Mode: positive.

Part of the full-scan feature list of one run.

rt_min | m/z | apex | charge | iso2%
17.51 | 650.621 | 5.0e1 | - | -
17.51 | 548.482 | 4.6e1 | - | -
17.51 | 647.594 | 3.2e1 | - | -
17.51 | 692.659 | 2.6e1 | - | -
17.52 | 526.504 | 3.8e1 | 1 | -
17.52 | 506.448 | 3.1e1 | - | -
17.52 | 679.633 | 2.0e1 | - | -
17.53 | 560.474 | 3.6e1 | - | -
17.53 | 577.514 | 3.5e1 | - | -
17.53 | 215.123 | 2.9e1 | - | -
17.53 | 480.420 | 2.2e1 | - | -
17.53 | 587.497 | 1.8e1 | - | -
17.53 | 514.511 | 1.7e1 | - | -
17.53 | 714.640 | 1.4e1 | - | -
17.54 | 623.588 | 4.9e1 | - | -
17.54 | 579.525 | 4.0e1 | - | -
17.54 | 565.524 | 3.6e1 | - | -
17.54 | 658.583 | 3.6e1 | - | -
17.54 | 637.613 | 3.4e1 | - | -
17.54 | 670.576 | 3.1e1 | - | -
17.54 | 556.545 | 2.0e1 | - | -
17.54 | 643.558 | 2.0e1 | - | -
17.54 | 236.972 | 1.8e1 | - | -
17.54 | 414.265 | 1.0e1 | - | -
17.55 | 568.543 | 5.0e1 | - | -
17.55 | 576.505 | 4.7e1 | - | -
17.55 | 638.612 | 4.3e1 | - | -
17.55 | 684.576 | 3.1e1 | - | -
17.55 | 657.566 | 1.6e1 | - | -
17.55 | 383.252 | 1.3e1 | - | -
17.55 | 149.938 | 1.2e1 | - | -
17.55 | 422.318 | 1.1e1 | - | -
17.56 | 524.488 | 4.5e1 | 1 | -
17.56 | 510.478 | 3.6e1 | - | -
17.56 | 628.534 | 3.3e1 | - | -
17.56 | 496.453 | 2.9e1 | - | -
17.56 | 508.454 | 2.5e1 | - | -
17.56 | 664.617 | 4.6e1 | - | -
17.56 | 540.514 | 3.7e1 | - | -
17.56 | 427.279 | 1.8e1 | - | -
17.57 | 182.190 | 3.3e1 | - | -
17.57 | 521.452 | 1.5e1 | - | -
17.58 | 663.603 | 3.1e1 | - | -
17.58 | 553.521 | 2.3e1 | - | -
17.58 | 555.421 | 1.5e1 | - | -
17.58 | 669.707 | 1.0e1 | - | -
17.59 | 522.479 | 3.4e1 | - | -
17.59 | 1221.638 | 2.6e1 | - | -
17.59 | 359.221 | 1.4e1 | - | -
17.59 | 501.823 | 1.3e1 | - | -
17.60 | 102.133 | 3.1e1 | - | -
17.61 | 129.992 | 4.7e1 | - | -
17.61 | 660.594 | 4.4e1 | - | -
17.61 | 663.615 | 2.1e1 | - | -
17.61 | 259.149 | 1.4e1 | - | -
17.61 | 124.087 | 8.1e0 | - | -
17.61 | 676.624 | 4.6e1 | - | -
17.61 | 413.250 | 4.6e1 | - | -
17.61 | 229.138 | 4.0e1 | - | -
17.61 | 686.608 | 3.4e1 | - | -
17.61 | 471.313 | 2.0e1 | - | -
17.61 | 673.591 | 1.9e1 | - | -
17.61 | 598.792 | 1.4e1 | - | -
17.62 | 567.538 | 2.8e1 | - | -
17.62 | 692.651 | 2.8e1 | - | -
17.62 | 656.570 | 2.7e1 | - | -
17.62 | 688.628 | 2.4e1 | - | -
17.62 | 601.504 | 1.9e1 | - | -
17.62 | 1174.583 | 1.6e1 | - | -
17.63 | 658.573 | 3.1e1 | - | -
17.63 | 577.509 | 2.7e1 | - | -
17.63 | 565.513 | 2.3e1 | - | -
17.64 | 870.719 | 4.6e1 | - | -
17.64 | 644.579 | 3.4e1 | - | -
17.64 | 1221.669 | 2.8e1 | - | -
17.64 | 651.616 | 2.7e1 | - | -
17.64 | 841.741 | 2.4e1 | - | -
17.64 | 427.281 | 1.7e1 | - | -
17.64 | 571.470 | 1.7e1 | - | -
17.65 | 1149.676 | 1.9e1 | - | -
17.65 | 1489.605 | 1.5e1 | - | -
17.65 | 442.279 | 1.4e1 | - | -
17.65 | 217.099 | 1.3e1 | - | -
17.66 | 666.762 | 4.2e1 | - | -
17.66 | 1006.680 | 4.2e1 | - | -
17.66 | 1222.640 | 3.3e1 | - | -
17.66 | 742.822 | 1.4e1 | - | -
17.66 | 558.460 | 1.4e1 | - | -
17.67 | 1246.655 | 4.8e1 | - | -
17.67 | 326.863 | 2.3e1 | - | -
17.67 | 462.832 | 2.2e1 | - | -
17.67 | 652.607 | 3.5e1 | - | -
17.67 | 1414.575 | 2.2e1 | - | -
17.68 | 870.705 | 4.7e1 | - | -
17.68 | 609.411 | 3.9e1 | - | -
17.68 | 1221.640 | 3.6e1 | - | -
17.68 | 1278.617 | 2.1e1 | - | -
17.68 | 431.889 | 1.9e1 | - | -
17.68 | 735.754 | 1.7e1 | - | -
17.68 | 527.489 | 1.3e1 | - | -
